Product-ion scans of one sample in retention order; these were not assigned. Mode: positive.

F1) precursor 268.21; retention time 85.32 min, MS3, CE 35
mz,intensity
120.2379,7
165.7562,3
184.2131,3
212.0438,100
213.0056,4
251.9732,7

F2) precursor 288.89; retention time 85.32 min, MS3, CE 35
mz,intensity
117.0040,29
163.0766,25
253.1717,21
271.2354,100

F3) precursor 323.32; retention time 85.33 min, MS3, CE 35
mz,intensity
125.0188,23
135.0602,20
142.8711,13
147.0782,21
156.9910,15
163.2379,24
168.9923,86
183.0391,96
189.3083,17
197.0616,72
225.0640,39
245.3163,44
247.3936,69
252.9077,16
285.2661,16
287.3347,35
299.1852,12
305.2919,100

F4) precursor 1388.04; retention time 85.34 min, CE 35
mz,intensity
436.7335,29
603.8853,28
844.1419,23
1206.9119,100
1210.6919,20

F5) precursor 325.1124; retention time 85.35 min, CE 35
mz,intensity
126.9541,3
144.9221,9
161.9725,3
162.8726,15
211.9609,6
229.0651,3
246.9348,5
253.1458,7
259.2111,3
261.1669,5
268.1570,97
269.0973,81
271.0743,20
288.7675,100
307.1038,29

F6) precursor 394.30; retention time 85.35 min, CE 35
mz,intensity
155.0601,8
166.9611,6
230.0627,21
243.2042,9
267.1693,15
268.7390,5
271.0653,35
281.1453,10
291.1355,10
305.0407,18
320.3072,11
322.8170,23
327.1820,24
341.3324,100
353.1125,37
359.4345,12
376.3559,63
377.1742,24

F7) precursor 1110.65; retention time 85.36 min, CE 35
mz,intensity
437.9050,8
643.2792,15
718.9407,35
1092.1738,100

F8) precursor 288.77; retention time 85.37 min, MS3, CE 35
mz,intensity
161.3750,97
199.0656,70
215.2790,100
271.2102,52

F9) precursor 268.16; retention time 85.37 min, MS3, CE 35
mz,intensity
119.9229,3
156.2799,4
212.1194,100
251.8608,6

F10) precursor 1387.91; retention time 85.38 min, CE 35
mz,intensity
1034.7838,100
1085.1072,27
1343.3992,25

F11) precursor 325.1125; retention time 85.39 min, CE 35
mz,intensity
134.9905,13
162.8742,35
171.1467,19
192.8689,15
205.1338,14
212.2233,12
217.0734,20
220.1700,9
225.0739,13
257.9716,10
259.2392,18
268.1633,22
269.2024,94
270.9193,60
279.2490,9
289.0325,100
297.2047,13
307.1138,49

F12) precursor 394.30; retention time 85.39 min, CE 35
mz,intensity
164.9897,8
200.0044,6
227.2332,6
243.1219,18
271.2090,20
304.2716,100
313.1107,17
327.0610,8
340.2029,12
341.1260,64
345.9596,20
348.2090,23
351.2375,10
353.2064,6
358.8439,37
364.0555,23
372.7758,29
377.1817,49

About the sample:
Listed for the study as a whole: food metagenome, blank sample
Acquired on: LTQ-FT (Thermo Fisher Scientific)
Sample: organism: food metagenome; food: Honey
Dataset: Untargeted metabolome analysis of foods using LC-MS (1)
